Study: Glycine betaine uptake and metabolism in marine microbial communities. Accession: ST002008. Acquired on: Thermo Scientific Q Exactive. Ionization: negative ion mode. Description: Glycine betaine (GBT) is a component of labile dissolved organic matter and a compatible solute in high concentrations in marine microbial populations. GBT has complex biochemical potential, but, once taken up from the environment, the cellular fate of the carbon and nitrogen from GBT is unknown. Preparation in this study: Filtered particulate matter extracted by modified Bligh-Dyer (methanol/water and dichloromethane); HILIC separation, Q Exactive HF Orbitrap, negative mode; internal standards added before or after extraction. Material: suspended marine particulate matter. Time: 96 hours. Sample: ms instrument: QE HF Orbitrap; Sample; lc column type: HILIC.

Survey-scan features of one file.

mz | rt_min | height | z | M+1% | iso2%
65.013 | 10.42 | 2.9e5 | - | - | -
107.024 | 10.42 | 2.4e5 | - | - | -
237.124 | 10.42 | 2.2e5 | - | - | -
201.077 | 10.42 | 1.6e5 | - | - | -
130.027 | 10.42 | 1.4e5 | - | - | -
60.957 | 10.44 | 3.8e5 | - | - | -
227.898 | 10.44 | 2.4e5 | - | - | -
87.019 | 10.44 | 2.1e5 | - | - | -
254.096 | 10.45 | 3.0e5 | - | - | -
275.075 | 10.45 | 1.8e5 | - | - | -
289.069 | 10.45 | 1.2e5 | - | - | -
80.916 | 10.47 | 8.2e5 | - | - | -
131.035 | 10.47 | 8.2e5 | - | - | -
134.035 | 10.47 | 5.8e5 | - | - | -
249.970 | 10.47 | 5.5e5 | - | - | -
133.051 | 10.47 | 5.4e5 | - | - | -
82.040 | 10.47 | 5.3e5 | - | - | -
123.901 | 10.47 | 5.2e5 | - | - | -
148.051 | 10.47 | 5.2e5 | - | - | -
122.035 | 10.47 | 4.7e5 | - | - | -
159.066 | 10.47 | 4.0e5 | - | - | -
118.040 | 10.47 | 3.4e5 | - | - | -
124.051 | 10.47 | 2.6e5 | - | - | -
189.077 | 10.47 | 2.6e5 | - | - | -
161.045 | 10.47 | 2.2e5 | - | - | -
164.034 | 10.47 | 1.3e5 | - | - | -
125.899 | 10.47 | 1.0e5 | - | - | -
61.027 | 10.48 | 3.1e5 | - | - | -
181.071 | 10.48 | 2.8e5 | - | - | -
61.009 | 10.48 | 1.9e5 | - | - | -
116.933 | 10.51 | 1.6e5 | - | - | -
61.027 | 10.53 | 3.7e5 | - | - | -
76.990 | 10.57 | 1.9e5 | - | - | -
147.029 | 10.57 | 1.4e5 | - | - | -
114.935 | 10.59 | 2.8e5 | - | - | -
246.930 | 10.59 | 1.8e5 | - | - | -
293.176 | 10.61 | 2.7e5 | - | - | -
213.072 | 10.61 | 1.8e5 | - | - | -
199.170 | 10.61 | 1.7e5 | - | - | -
171.067 | 10.62 | 4.0e5 | - | - | -
131.035 | 10.62 | 3.0e5 | - | - | -
61.998 | 10.62 | 2.0e5 | - | - | -
91.029 | 10.64 | 6.8e5 | - | - | -
145.051 | 10.64 | 6.6e5 | - | - | -
163.062 | 10.64 | 4.4e5 | - | - | -
148.051 | 10.64 | 3.7e5 | - | - | -
120.056 | 10.64 | 3.5e5 | - | - | -
175.061 | 10.64 | 3.2e5 | - | - | -
136.050 | 10.64 | 3.2e5 | - | - | -
130.040 | 10.64 | 3.0e5 | - | - | -
150.066 | 10.64 | 2.8e5 | - | - | -
133.051 | 10.64 | 2.6e5 | - | - | -
189.077 | 10.64 | 2.3e5 | - | - | -
65.013 | 10.64 | 2.1e5 | - | - | -
186.078 | 10.64 | 2.0e5 | - | - | -
147.067 | 10.64 | 2.0e5 | - | - | -
60.957 | 10.68 | 3.0e5 | - | - | -
138.019 | 10.68 | 1.6e5 | - | - | -
95.979 | 10.70 | 7.1e5 | - | - | -
118.040 | 10.70 | 2.1e5 | - | - | -
146.071 | 10.70 | 1.1e5 | - | - | -
173.046 | 10.70 | 9.5e4 | - | - | -
61.009 | 10.71 | 1.6e5 | - | - | -
173.957 | 10.73 | 5.8e5 | - | - | -
232.924 | 10.73 | 3.6e5 | - | - | -
208.934 | 10.73 | 2.2e5 | - | - | -
61.004 | 10.73 | 2.1e5 | - | - | -
155.946 | 10.73 | 1.9e5 | - | - | -
72.008 | 10.73 | 1.8e5 | - | - | -
187.061 | 10.73 | 1.4e5 | - | - | -
194.905 | 10.75 | 4.1e5 | - | - | -
174.954 | 10.75 | 3.6e5 | - | - | -
129.091 | 10.75 | 1.4e5 | - | - | -
171.138 | 10.76 | 2.0e5 | - | - | -
214.080 | 10.76 | 1.7e5 | - | - | -
107.024 | 10.76 | 1.3e5 | - | - | -
100.039 | 10.76 | 1.2e5 | - | - | -
61.017 | 10.78 | 8.1e5 | - | - | -
194.939 | 10.78 | 2.0e5 | - | - | -
310.902 | 10.78 | 1.7e5 | - | - | -
61.017 | 10.79 | 6.6e5 | - | - | -
96.984 | 10.79 | 1.5e5 | - | - | -
235.953 | 10.79 | 1.3e5 | - | - | -
87.044 | 10.81 | 4.7e5 | - | - | -
115.039 | 10.81 | 1.8e5 | - | - | -
117.018 | 10.81 | 1.1e5 | - | - | -
96.976 | 10.82 | 4.7e5 | - | - | -
85.028 | 10.82 | 1.5e5 | - | - | -
75.993 | 10.82 | 1.5e5 | - | - | -
560.876 | 10.82 | 1.2e5 | - | - | -
404.559 | 10.84 | 1.5e5 | - | - | -
89.023 | 10.85 | 1.3e5 | - | - | -
161.045 | 10.85 | 1.3e5 | - | - | -
159.066 | 10.87 | 2.6e5 | - | - | -
103.998 | 10.87 | 1.4e5 | - | - | -
134.960 | 10.88 | 1.9e5 | - | - | -
60.956 | 10.90 | 3.5e5 | - | - | -
61.998 | 10.90 | 2.3e5 | - | - | -
92.049 | 10.91 | 1.6e5 | - | - | -
164.034 | 10.91 | 1.4e5 | - | - | -
293.176 | 10.91 | 1.3e5 | - | - | -
162.959 | 10.93 | 1.7e5 | - | - | -
172.976 | 10.95 | 1.5e5 | - | - | -
188.954 | 10.96 | 1.3e5 | - | - | -
157.011 | 10.98 | 1.0e5 | - | - | -
145.051 | 10.99 | 6.7e5 | - | - | -
118.040 | 10.99 | 2.7e5 | - | - | -
246.930 | 10.99 | 1.6e5 | - | - | -
135.944 | 10.99 | 1.5e5 | - | - | -
132.056 | 11.01 | 8.4e5 | - | - | -
91.029 | 11.01 | 6.7e5 | - | - | -
157.051 | 11.01 | 3.6e5 | - | - | -
105.045 | 11.01 | 3.5e5 | - | - | -
134.035 | 11.01 | 3.4e5 | - | - | -
136.051 | 11.01 | 3.1e5 | - | - | -
120.056 | 11.01 | 3.1e5 | - | - | -
130.040 | 11.01 | 2.9e5 | - | - | -
102.055 | 11.01 | 1.5e5 | - | - | -
238.948 | 11.01 | 1.5e5 | - | - | -
147.029 | 11.03 | 1.3e5 | - | - | -
210.059 | 11.03 | 1.2e5 | - | - | -
100.039 | 11.04 | 1.2e5 | - | - | -
100.003 | 11.06 | 1.2e5 | - | - | -
60.869 | 11.07 | 8.2e5 | - | - | -
68.013 | 11.07 | 5.2e5 | - | - | -
82.029 | 11.07 | 4.6e5 | - | - | -
131.035 | 11.07 | 3.6e5 | - | - | -
122.035 | 11.07 | 2.5e5 | - | - | -
107.024 | 11.07 | 2.4e5 | - | - | -
99.019 | 11.07 | 1.7e5 | - | - | -
177.077 | 11.07 | 1.5e5 | - | - | -
96.959 | 11.07 | 1.1e5 | - | - | -
213.072 | 11.09 | 1.4e5 | - | - | -
92.024 | 11.10 | 6.0e5 | - | - | -
163.062 | 11.10 | 4.1e5 | - | - | -
110.035 | 11.10 | 2.6e5 | - | - | -
129.091 | 11.10 | 1.2e5 | - | - | -
61.027 | 11.12 | 3.8e5 | - | - | -
227.894 | 11.12 | 2.4e5 | - | - | -
88.039 | 11.12 | 2.2e5 | - | - | -
164.034 | 11.13 | 1.1e5 | - | - | -
91.058 | 11.16 | 3.8e5 | - | - | -
237.124 | 11.16 | 1.6e5 | - | - | -
289.054 | 11.16 | 1.3e5 | - | - | -
128.034 | 11.16 | 1.1e5 | - | - | -
60.976 | 11.18 | 2.5e5 | - | - | -
147.029 | 11.18 | 1.4e5 | - | - | -
61.005 | 11.20 | 2.3e5 | - | - | -
222.914 | 11.20 | 1.9e5 | - | - | -
228.931 | 11.21 | 1.0e5 | - | - | -
155.058 | 11.24 | 7.8e5 | - | - | -
61.036 | 11.24 | 4.0e5 | - | - | -
61.037 | 11.24 | 2.1e5 | - | - | -
114.018 | 11.26 | 2.5e5 | - | - | -
107.043 | 11.26 | 1.7e5 | - | - | -
107.024 | 11.26 | 1.5e5 | - | - | -
60.869 | 11.30 | 7.9e5 | - | - | -
134.035 | 11.30 | 2.4e5 | - | - | -
162.959 | 11.30 | 1.7e5 | - | - | -
95.024 | 11.30 | 1.6e5 | - | - | -
72.008 | 11.30 | 1.6e5 | - | - | -
100.039 | 11.30 | 1.5e5 | - | - | -
97.039 | 11.30 | 1.3e5 | - | - | -
188.954 | 11.30 | 1.1e5 | - | - | -
96.969 | 11.32 | 5.0e5 | - | - | -
60.978 | 11.33 | 2.7e5 | - | - | -
181.014 | 11.35 | 1.8e5 | - | - | -
157.011 | 11.35 | 1.6e5 | - | - | -
227.892 | 11.37 | 1.8e5 | - | - | -
75.993 | 11.37 | 1.3e5 | - | - | -
116.933 | 11.37 | 1.1e5 | - | - | -
112.998 | 11.38 | 2.5e5 | - | - | -
215.074 | 11.38 | 1.7e5 | - | - | -
89.023 | 11.38 | 1.1e5 | - | - | -
60.869 | 11.40 | 8.4e5 | - | - | -
115.039 | 11.40 | 2.7e5 | - | - | -
280.104 | 11.40 | 2.0e5 | - | - | -
87.019 | 11.40 | 1.8e5 | - | - | -
238.948 | 11.40 | 1.3e5 | - | - | -
293.176 | 11.40 | 1.1e5 | - | - | -
128.034 | 11.49 | 1.3e5 | - | - | -
167.043 | 11.49 | 1.1e5 | - | - | -
213.073 | 11.50 | 1.7e5 | - | - | -
172.976 | 11.50 | 1.5e5 | - | - | -
85.028 | 11.50 | 1.4e5 | - | - | -
75.993 | 11.52 | 1.7e5 | - | - | -
188.954 | 11.52 | 1.4e5 | - | - | -
205.159 | 11.53 | 2.0e5 | - | - | -
145.051 | 11.55 | 3.8e5 | - | - | -
150.066 | 11.55 | 2.8e5 | - | - | -
227.892 | 11.55 | 1.9e5 | - | - | -
88.003 | 11.55 | 1.6e5 | - | - | -
214.933 | 11.60 | 1.2e5 | - | - | -
102.055 | 11.60 | 1.2e5 | - | - | -
96.008 | 11.60 | 1.1e5 | - | - | -
227.896 | 11.61 | 2.2e5 | - | - | -
238.948 | 11.61 | 1.9e5 | - | - | -
63.999 | 11.61 | 1.8e5 | - | - | -
188.954 | 11.61 | 1.4e5 | - | - | -
68.013 | 11.63 | 6.6e5 | - | - | -
82.040 | 11.63 | 5.2e5 | - | - | -
111.055 | 11.63 | 3.7e5 | - | - | -
95.024 | 11.63 | 3.1e5 | - | - | -
60.956 | 11.63 | 3.1e5 | - | - | -
124.050 | 11.63 | 3.1e5 | - | - | -
108.019 | 11.63 | 3.0e5 | - | - | -
149.046 | 11.63 | 2.9e5 | - | - | -
177.077 | 11.63 | 2.1e5 | - | - | -
148.961 | 11.63 | 2.1e5 | - | - | -
318.096 | 11.63 | 2.0e5 | - | - | -
198.078 | 11.63 | 1.9e5 | - | - | -
111.019 | 11.63 | 1.5e5 | - | - | -
146.035 | 11.63 | 1.4e5 | - | - | -
101.034 | 11.63 | 1.1e5 | - | - | -
91.029 | 11.65 | 8.1e5 | - | - | -
92.024 | 11.65 | 6.1e5 | - | - | -
136.051 | 11.65 | 5.6e5 | - | - | -
148.051 | 11.65 | 5.2e5 | - | - | -
120.056 | 11.65 | 4.6e5 | - | - | -
134.035 | 11.65 | 4.2e5 | - | - | -
122.035 | 11.65 | 3.9e5 | - | - | -
121.051 | 11.65 | 3.8e5 | - | - | -
82.029 | 11.65 | 3.7e5 | - | - | -
171.067 | 11.65 | 3.7e5 | - | - | -
81.045 | 11.65 | 3.6e5 | - | - | -
133.051 | 11.65 | 3.5e5 | - | - | -
110.035 | 11.65 | 3.5e5 | - | - | -
105.045 | 11.65 | 3.2e5 | - | - | -
130.040 | 11.65 | 3.1e5 | - | - | -
118.040 | 11.65 | 3.0e5 | - | - | -
99.019 | 11.65 | 3.0e5 | - | - | -
175.062 | 11.65 | 2.7e5 | - | - | -
147.067 | 11.65 | 2.7e5 | - | - | -
97.039 | 11.65 | 2.1e5 | - | - | -
171.006 | 11.65 | 2.0e5 | - | - | -
172.062 | 11.65 | 1.9e5 | - | - | -
100.039 | 11.65 | 1.4e5 | - | - | -
160.051 | 11.65 | 1.3e5 | - | - | -
131.035 | 11.66 | 3.8e5 | - | - | -
162.066 | 11.66 | 2.4e5 | - | - | -
61.037 | 11.66 | 2.0e5 | - | - | -
61.010 | 11.66 | 1.7e5 | - | - | -
134.071 | 11.66 | 1.5e5 | - | - | -
105.935 | 11.68 | 1.4e5 | - | - | -
237.124 | 11.68 | 1.4e5 | - | - | -
280.906 | 11.68 | 1.2e5 | - | - | -
159.067 | 11.69 | 4.1e5 | - | - | -
157.051 | 11.69 | 4.1e5 | - | - | -
186.078 | 11.69 | 3.8e5 | - | - | -
138.066 | 11.69 | 2.4e5 | - | - | -
137.035 | 11.69 | 1.4e5 | - | - | -
346.056 | 11.69 | 1.1e5 | - | - | -
166.028 | 11.71 | 3.6e5 | - | - | -
162.959 | 11.71 | 1.4e5 | - | - | -
246.930 | 11.73 | 1.7e5 | - | - | -
135.944 | 11.73 | 1.3e5 | - | - | -
85.028 | 11.74 | 1.6e5 | - | - | -
61.003 | 11.76 | 3.7e5 | - | - | -
96.959 | 11.76 | 1.5e5 | - | - | -
72.008 | 11.77 | 1.8e5 | - | - | -
293.176 | 11.79 | 1.1e5 | - | - | -
138.019 | 11.81 | 1.9e5 | - | - | -
560.876 | 11.82 | 1.7e5 | - | - | -
80.916 | 11.82 | 1.4e5 | - | - | -
317.055 | 11.84 | 8.3e5 | - | - | -
128.034 | 11.85 | 5.3e5 | - | - | -
61.036 | 11.85 | 2.9e5 | - | - | -
114.935 | 11.85 | 2.6e5 | - | - | -
202.003 | 11.85 | 1.6e5 | - | - | -
157.012 | 11.85 | 1.2e5 | - | - | -
416.145 | 11.87 | 6.6e5 | - | - | -
352.146 | 11.87 | 6.5e5 | - | - | -
500.203 | 11.87 | 3.1e5 | - | - | -
171.138 | 11.87 | 1.9e5 | - | - | -
168.027 | 11.88 | 3.1e5 | - | - | -
61.027 | 11.88 | 3.1e5 | - | - | -
186.025 | 11.88 | 2.4e5 | - | - | -
147.042 | 11.88 | 2.2e5 | - | - | -
211.037 | 11.88 | 1.4e5 | - | - | -
103.002 | 11.88 | 1.1e5 | - | - | -
60.869 | 11.90 | 6.7e5 | - | - | -
102.055 | 11.90 | 4.1e5 | - | - | -
375.131 | 11.90 | 1.9e5 | - | - | -
389.126 | 11.90 | 1.9e5 | - | - | -
129.091 | 11.90 | 1.5e5 | - | - | -
341.109 | 11.91 | 3.2e5 | - | - | -
161.045 | 11.93 | 3.6e5 | - | - | -
226.018 | 11.96 | 1.2e5 | - | - | -
227.893 | 11.98 | 2.3e5 | - | - | -
101.034 | 11.98 | 1.1e5 | - | - | -
85.028 | 11.99 | 1.5e5 | - | - | -
61.017 | 12.01 | 7.5e5 | - | - | -
129.018 | 12.01 | 1.8e5 | - | - | -
63.999 | 12.01 | 1.7e5 | - | - | -
214.080 | 12.01 | 1.4e5 | - | - | -
115.039 | 12.02 | 1.5e5 | - | - | -
116.933 | 12.04 | 1.5e5 | - | - | -
105.935 | 12.04 | 1.5e5 | - | - | -
214.048 | 12.06 | 1.9e5 | - | - | -
60.957 | 12.10 | 3.8e5 | - | - | -
132.029 | 12.10 | 2.9e5 | - | - | -
60.973 | 12.10 | 2.0e5 | - | - | -
61.010 | 12.10 | 1.8e5 | - | - | -
130.040 | 12.15 | 4.1e5 | - | - | -
80.916 | 12.15 | 2.2e5 | - | - | -
148.051 | 12.17 | 6.8e5 | - | - | -
105.045 | 12.17 | 5.7e5 | - | - | -
131.035 | 12.17 | 5.4e5 | - | - | -
159.067 | 12.17 | 5.3e5 | - | - | -
121.051 | 12.17 | 4.7e5 | - | - | -
134.035 | 12.17 | 4.5e5 | - | - | -
120.056 | 12.17 | 4.5e5 | - | - | -
123.055 | 12.17 | 4.2e5 | - | - | -
118.040 | 12.17 | 4.2e5 | - | - | -
175.062 | 12.17 | 4.0e5 | - | - | -
107.024 | 12.17 | 3.9e5 | - | - | -
122.035 | 12.17 | 3.8e5 | - | - | -
189.078 | 12.17 | 3.4e5 | - | - | -
162.066 | 12.17 | 3.3e5 | - | - | -
147.067 | 12.17 | 2.2e5 | - | - | -
216.089 | 12.17 | 2.2e5 | - | - | -
205.159 | 12.17 | 2.1e5 | - | - | -
177.077 | 12.17 | 1.8e5 | - | - | -
202.073 | 12.17 | 1.7e5 | - | - | -
92.024 | 12.18 | 5.4e5 | - | - | -
97.040 | 12.18 | 1.5e5 | - | - | -
171.015 | 12.20 | 7.0e5 | - | - | -
147.029 | 12.20 | 5.4e5 | - | - | -
61.017 | 12.20 | 5.4e5 | - | - | -
82.029 | 12.20 | 3.9e5 | - | - | -
60.978 | 12.20 | 2.7e5 | - | - | -
138.066 | 12.20 | 2.0e5 | - | - | -
85.028 | 12.20 | 1.2e5 | - | - | -
210.059 | 12.21 | 2.0e5 | - | - | -
100.039 | 12.21 | 1.1e5 | - | - | -
77.053 | 12.23 | 3.2e5 | - | - | -
145.013 | 12.23 | 1.7e5 | - | - | -
115.039 | 12.23 | 1.3e5 | - | - | -
162.959 | 12.23 | 1.1e5 | - | - | -
60.976 | 12.25 | 1.6e5 | - | - | -
73.028 | 12.26 | 3.5e5 | - | - | -
61.999 | 12.26 | 2.0e5 | - | - | -
63.999 | 12.30 | 1.8e5 | - | - | -
61.027 | 12.31 | 3.5e5 | - | - | -
110.035 | 12.31 | 2.1e5 | - | - | -
228.932 | 12.33 | 1.6e5 | - | - | -
75.993 | 12.38 | 1.8e5 | - | - | -
180.957 | 12.39 | 4.3e5 | - | - | -
181.013 | 12.39 | 2.9e5 | - | - | -
214.080 | 12.39 | 1.7e5 | - | - | -
131.035 | 12.41 | 7.4e5 | - | - | -
92.049 | 12.42 | 1.6e5 | - | - | -
162.959 | 12.42 | 1.5e5 | - | - | -
148.961 | 12.47 | 3.3e5 | - | - | -
135.944 | 12.47 | 1.6e5 | - | - | -
61.010 | 12.47 | 1.6e5 | - | - | -
246.930 | 12.48 | 2.9e5 | - | - | -
65.013 | 12.50 | 5.5e5 | - | - | -
123.055 | 12.50 | 4.6e5 | - | - | -
66.008 | 12.50 | 3.3e5 | - | - | -
138.066 | 12.50 | 2.8e5 | - | - | -
72.008 | 12.50 | 1.8e5 | - | - | -
111.019 | 12.50 | 1.7e5 | - | - | -
100.003 | 12.50 | 1.2e5 | - | - | -
134.071 | 12.50 | 1.1e5 | - | - | -
256.911 | 12.52 | 1.7e5 | - | - | -
61.017 | 12.53 | 5.5e5 | - | - | -
215.074 | 12.53 | 2.0e5 | - | - | -
87.008 | 12.55 | 2.4e5 | - | - | -
100.039 | 12.55 | 1.7e5 | - | - | -
214.933 | 12.55 | 1.5e5 | - | - | -
88.003 | 12.55 | 1.5e5 | - | - | -
61.036 | 12.57 | 3.2e5 | - | - | -
75.993 | 12.57 | 2.0e5 | - | - | -
102.055 | 12.57 | 1.4e5 | - | - | -
101.023 | 12.57 | 1.3e5 | - | - | -
120.056 | 12.58 | 6.7e5 | - | - | -
148.051 | 12.58 | 6.7e5 | - | - | -
121.051 | 12.58 | 6.6e5 | - | - | -
118.040 | 12.58 | 6.3e5 | - | - | -
105.045 | 12.58 | 6.1e5 | - | - | -
171.067 | 12.58 | 6.0e5 | - | - | -
130.040 | 12.58 | 5.7e5 | - | - | -
163.062 | 12.58 | 5.7e5 | - | - | -
133.051 | 12.58 | 5.3e5 | - | - | -
134.035 | 12.58 | 5.1e5 | - | - | -
136.051 | 12.58 | 5.0e5 | - | - | -
186.078 | 12.58 | 4.8e5 | - | - | -
150.066 | 12.58 | 4.6e5 | - | - | -
157.051 | 12.58 | 4.6e5 | - | - | -
175.062 | 12.58 | 4.5e5 | - | - | -
159.067 | 12.58 | 4.2e5 | - | - | -
122.035 | 12.58 | 3.9e5 | - | - | -
189.077 | 12.58 | 3.2e5 | - | - | -
146.071 | 12.58 | 2.9e5 | - | - | -
177.077 | 12.58 | 2.9e5 | - | - | -
198.078 | 12.58 | 2.8e5 | - | - | -
162.066 | 12.58 | 2.6e5 | - | - | -
173.082 | 12.58 | 2.5e5 | - | - | -
149.046 | 12.58 | 1.9e5 | - | - | -
